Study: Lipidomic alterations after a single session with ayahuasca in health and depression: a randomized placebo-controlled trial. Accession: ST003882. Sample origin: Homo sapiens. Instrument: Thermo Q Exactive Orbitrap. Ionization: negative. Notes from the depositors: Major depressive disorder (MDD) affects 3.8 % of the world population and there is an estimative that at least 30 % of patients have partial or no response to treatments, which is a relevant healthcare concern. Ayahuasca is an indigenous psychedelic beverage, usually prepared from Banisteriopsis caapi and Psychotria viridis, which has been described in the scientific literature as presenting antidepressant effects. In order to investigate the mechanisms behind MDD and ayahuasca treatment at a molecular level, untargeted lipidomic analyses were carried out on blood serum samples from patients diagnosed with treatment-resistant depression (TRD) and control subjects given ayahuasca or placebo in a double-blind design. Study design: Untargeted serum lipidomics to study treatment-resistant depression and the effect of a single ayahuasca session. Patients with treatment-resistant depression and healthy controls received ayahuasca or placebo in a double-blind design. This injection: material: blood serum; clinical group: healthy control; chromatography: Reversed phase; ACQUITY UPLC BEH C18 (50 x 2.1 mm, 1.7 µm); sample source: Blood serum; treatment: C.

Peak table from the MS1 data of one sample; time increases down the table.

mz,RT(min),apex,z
406.289,13.25,2.2e5,-
475.255,13.25,2.2e5,-
824.542,13.25,2.2e5,-
150.002,13.25,2.2e5,-
135.045,13.25,1.8e5,-
333.192,13.25,1.7e5,-
225.038,13.25,1.5e5,-
468.309,13.26,3.8e5,-
390.001,13.26,3.4e5,-
402.000,13.26,2.8e5,-
443.046,13.26,2.7e5,-
937.897,13.26,2.5e5,-
150.056,13.26,2.3e5,-
359.084,13.26,1.9e5,-
209.004,13.28,3.0e5,-
496.927,13.28,2.6e5,-
117.056,13.28,2.5e5,-
419.229,13.28,2.5e5,-
551.032,13.28,2.5e5,-
257.212,13.28,2.2e5,-
239.054,13.29,4.5e5,-
574.966,13.29,4.2e5,-
169.051,13.29,3.1e5,-
371.171,13.29,2.8e5,-
376.954,13.29,2.7e5,-
522.969,13.29,2.7e5,-
441.943,13.29,2.7e5,-
418.969,13.29,2.6e5,-
303.040,13.29,2.3e5,-
127.040,13.29,2.1e5,-
455.013,13.29,1.6e5,-
274.972,13.30,3.5e5,-
358.946,13.30,3.1e5,-
286.003,13.30,2.9e5,-
546.019,13.30,2.9e5,-
424.952,13.30,2.6e5,-
473.276,13.30,2.1e5,-
363.203,13.30,2.0e5,-
709.022,13.30,1.9e5,-
353.137,13.30,1.9e5,-
258.984,13.31,3.7e5,-
483.001,13.31,3.0e5,-
225.995,13.31,2.9e5,-
173.957,13.31,2.2e5,-
871.690,13.31,2.2e5,-
125.061,13.31,2.0e5,-
269.103,13.31,2.0e5,-
254.961,13.32,3.6e5,-
199.061,13.32,3.3e5,-
900.594,13.32,2.7e5,-
402.998,13.32,2.5e5,-
383.014,13.32,2.5e5,-
479.323,13.32,2.1e5,-
340.987,13.32,1.9e5,-
602.974,13.34,3.1e5,-
224.023,13.34,3.0e5,-
678.959,13.34,2.7e5,-
203.093,13.34,2.4e5,-
361.223,13.34,2.4e5,-
425.053,13.34,2.2e5,-
437.027,13.34,2.0e5,-
257.052,13.34,1.7e5,-
452.294,13.35,4.8e5,-
440.965,13.35,4.7e5,-
309.032,13.35,4.6e5,-
373.011,13.35,4.1e5,-
318.995,13.35,3.8e5,-
389.077,13.35,2.9e5,-
378.058,13.35,2.4e5,-
234.976,13.35,2.2e5,-
433.019,13.35,2.1e5,-
429.213,13.35,1.7e5,-
300.081,13.36,4.4e5,-
208.935,13.36,3.0e5,-
129.976,13.36,2.9e5,-
141.062,13.36,2.4e5,-
122.061,13.36,2.4e5,-
197.082,13.36,2.3e5,-
396.931,13.36,2.0e5,-
210.932,13.36,1.9e5,-
166.051,13.37,4.9e5,-
434.932,13.37,4.9e5,-
216.989,13.37,4.2e5,-
516.935,13.37,2.8e5,-
510.918,13.37,2.6e5,-
183.033,13.37,2.4e5,-
352.978,13.37,2.1e5,-
560.989,13.37,2.1e5,-
498.966,13.37,2.0e5,-
314.928,13.37,1.9e5,-
270.975,13.37,1.8e5,-
270.926,13.38,5.1e5,-
596.957,13.38,4.7e5,-
688.989,13.38,4.6e5,-
434.948,13.38,4.1e5,-
819.595,13.38,3.3e5,-
205.962,13.38,3.2e5,-
592.920,13.38,3.0e5,-
342.949,13.38,2.8e5,-
260.946,13.38,2.3e5,-
386.983,13.38,2.3e5,-
357.968,13.38,2.2e5,-
188.972,13.38,2.1e5,-
336.952,13.38,2.0e5,-
582.941,13.38,1.8e5,-
234.158,13.38,1.8e5,-
510.967,13.38,1.7e5,-
622.005,13.40,4.6e5,-
351.016,13.40,3.7e5,-
427.002,13.40,3.6e5,-
580.970,13.40,3.5e5,-
385.002,13.40,3.0e5,-
264.161,13.40,2.3e5,-
674.923,13.40,2.2e5,-
415.198,13.40,1.8e5,-
543.285,13.40,1.7e5,-
174.955,13.40,1.6e5,-
541.973,13.41,4.8e5,-
352.945,13.41,4.8e5,-
216.987,13.41,4.5e5,-
178.943,13.41,4.2e5,-
213.077,13.41,3.7e5,-
650.951,13.41,3.7e5,-
462.969,13.41,3.1e5,-
361.980,13.41,3.0e5,-
750.909,13.41,3.0e5,-
519.031,13.41,2.8e5,-
412.950,13.41,2.4e5,-
754.937,13.42,4.2e5,-
672.935,13.42,4.2e5,-
509.005,13.42,4.1e5,-
558.988,13.42,4.1e5,-
785.008,13.42,2.3e5,-
299.024,13.42,2.2e5,-
412.896,13.42,2.1e5,-
256.946,13.42,2.0e5,-
417.322,13.42,1.8e5,-
131.071,13.42,1.7e5,-
238.989,13.43,5.2e5,-
552.971,13.43,3.9e5,-
590.939,13.43,3.4e5,-
738.960,13.43,3.2e5,-
157.035,13.43,2.6e5,-
692.997,13.43,2.6e5,-
832.913,13.43,2.2e5,-
379.989,13.43,1.9e5,-
346.001,13.43,1.6e5,-
196.952,13.43,1.6e5,-
237.993,13.44,4.5e5,-
428.915,13.44,4.5e5,-
416.974,13.44,4.1e5,-
336.966,13.44,4.0e5,-
472.969,13.44,4.0e5,-
814.944,13.44,3.2e5,-
617.959,13.44,3.2e5,-
682.012,13.44,2.9e5,-
217.076,13.44,2.7e5,-
516.952,13.44,2.7e5,-
502.988,13.44,2.4e5,-
232.979,13.44,1.8e5,-
125.043,13.44,1.6e5,-
687.027,13.44,1.5e5,-
203.991,13.46,5.1e5,-
748.920,13.46,3.7e5,-
344.039,13.46,3.6e5,-
361.990,13.46,3.6e5,-
542.992,13.46,3.1e5,-
610.995,13.46,3.0e5,-
363.008,13.46,2.8e5,-
636.975,13.46,2.5e5,-
362.015,13.46,2.5e5,-
448.037,13.46,2.3e5,-
449.098,13.46,2.0e5,-
351.951,13.46,1.6e5,-
159.015,13.46,1.4e5,-
756.996,13.47,4.5e5,-
682.972,13.47,3.9e5,-
618.977,13.47,3.0e5,-
764.975,13.47,2.9e5,-
206.980,13.47,2.5e5,-
173.004,13.47,1.8e5,-
314.980,13.48,4.7e5,-
203.983,13.48,4.2e5,-
141.023,13.48,4.2e5,-
518.965,13.48,3.4e5,-
345.035,13.48,3.3e5,-
276.931,13.48,3.2e5,-
732.945,13.48,2.5e5,-
365.137,13.48,2.4e5,-
352.918,13.48,1.8e5,-
422.936,13.48,1.2e5,-
443.015,13.49,5.2e5,-
524.023,13.49,4.5e5,-
224.993,13.49,4.3e5,-
536.974,13.49,4.3e5,-
219.999,13.49,3.7e5,-
425.040,13.49,2.7e5,-
773.977,13.49,2.4e5,-
763.013,13.49,2.4e5,-
583.029,13.49,2.4e5,-
380.005,13.49,2.4e5,-
125.097,13.49,2.2e5,-
397.163,13.49,2.1e5,-
220.011,13.49,1.7e5,-
408.151,13.49,1.6e5,-
461.239,13.49,1.5e5,-
554.972,13.51,4.2e5,-
575.954,13.51,3.0e5,-
174.992,13.52,4.8e5,-
525.019,13.52,2.2e5,-
860.994,13.52,2.0e5,-
304.964,13.52,1.2e5,-
643.555,13.53,4.9e5,-
508.240,13.53,4.8e5,-
536.271,13.53,4.8e5,-
213.016,13.53,4.6e5,-
492.246,13.53,3.8e5,-
494.224,13.53,3.7e5,-
552.266,13.53,3.6e5,-
209.969,13.53,3.5e5,-
450.199,13.53,3.3e5,-
431.228,13.53,3.2e5,-
375.203,13.53,3.0e5,-
423.179,13.53,3.0e5,-
467.205,13.53,3.0e5,-
610.307,13.53,2.9e5,-
534.255,13.53,2.8e5,-
522.256,13.53,2.8e5,-
492.208,13.53,2.6e5,-
438.198,13.53,2.5e5,-
407.185,13.53,2.5e5,-
540.266,13.53,2.3e5,-
429.213,13.53,2.3e5,-
185.028,13.53,2.2e5,-
437.195,13.53,2.2e5,-
139.007,13.53,2.2e5,-
608.329,13.53,2.1e5,-
429.250,13.53,2.0e5,-
204.993,13.53,2.0e5,-
531.317,13.53,1.9e5,-
489.270,13.53,1.8e5,-
189.980,13.54,2.8e5,-
257.140,13.54,2.3e5,-
445.244,13.54,2.1e5,-
630.958,13.54,1.8e5,-
871.690,13.54,1.7e5,-
779.993,13.54,1.4e5,-
683.594,13.56,2.8e5,-
459.260,13.57,1.9e5,-
447.224,13.57,1.3e5,-
264.946,13.58,3.5e5,-
331.176,13.58,1.8e5,-
315.181,13.58,1.6e5,-
141.021,13.59,3.0e5,-
327.181,13.59,1.9e5,-
469.221,13.59,1.7e5,-
534.985,13.59,1.4e5,-
287.114,13.59,1.3e5,-
217.090,13.60,5.0e5,-
331.140,13.60,2.2e5,-
371.171,13.60,1.9e5,-
113.061,13.60,1.8e5,-
243.160,13.60,1.7e5,-
371.208,13.60,1.6e5,-
580.297,13.60,1.4e5,-
141.011,13.62,3.1e5,-
301.166,13.62,1.7e5,-
675.996,13.62,1.5e5,-
520.277,13.62,1.2e5,-
503.286,13.62,1.2e5,-
343.176,13.63,1.6e5,-
385.187,13.63,1.5e5,-
427.174,13.63,1.5e5,-
509.253,13.63,1.3e5,-
379.197,13.63,1.3e5,-
289.129,13.63,1.1e5,-
566.281,13.63,1.0e5,-
393.278,13.64,3.5e5,-
436.182,13.64,1.6e5,-
389.218,13.64,1.5e5,-
215.165,13.64,1.4e5,-
682.012,13.64,1.2e5,-
216.975,13.64,9.6e4,-
473.276,13.65,1.9e5,-
172.106,13.65,1.6e5,-
275.150,13.65,1.3e5,-
429.249,13.65,1.3e5,-
550.287,13.65,1.2e5,-
473.239,13.65,1.2e5,-
333.156,13.67,2.7e5,-
218.043,13.67,1.5e5,-
173.045,13.67,1.4e5,-
644.558,13.67,1.2e5,-
525.018,13.67,1.0e5,-
382.982,13.67,1.0e5,-
175.098,13.67,9.0e4,-
159.015,13.67,8.7e4,-
136.863,13.68,3.2e5,-
459.970,13.68,1.1e5,-
141.023,13.69,3.1e5,-
224.023,13.69,1.6e5,-
763.013,13.69,1.0e5,-
422.935,13.69,8.7e4,-
125.900,13.70,3.6e5,-
303.233,13.70,1.7e5,-
127.897,13.70,1.5e5,-
434.932,13.70,1.1e5,-
247.014,13.73,1.9e5,-
141.061,13.73,1.7e5,-
174.002,13.75,2.3e5,-
103.040,13.75,8.3e4,-
358.935,13.76,4.1e5,-
178.963,13.76,3.8e5,-
171.027,13.76,1.3e5,-
352.917,13.78,3.8e5,-
434.920,13.78,2.4e5,-
336.940,13.78,9.7e4,-
200.945,13.79,4.9e5,-
282.948,13.79,1.9e5,-
336.859,13.79,9.5e4,-
197.963,13.80,2.4e5,-
148.970,13.80,1.9e5,-
146.972,13.80,1.0e5,-
257.212,13.80,9.7e4,-
260.873,13.80,9.5e4,-
214.833,13.80,8.5e4,-
225.150,13.81,8.6e4,-
212.835,13.83,8.5e4,-
216.919,13.84,1.5e5,-
345.192,13.85,8.1e4,-
285.065,13.86,7.8e4,-
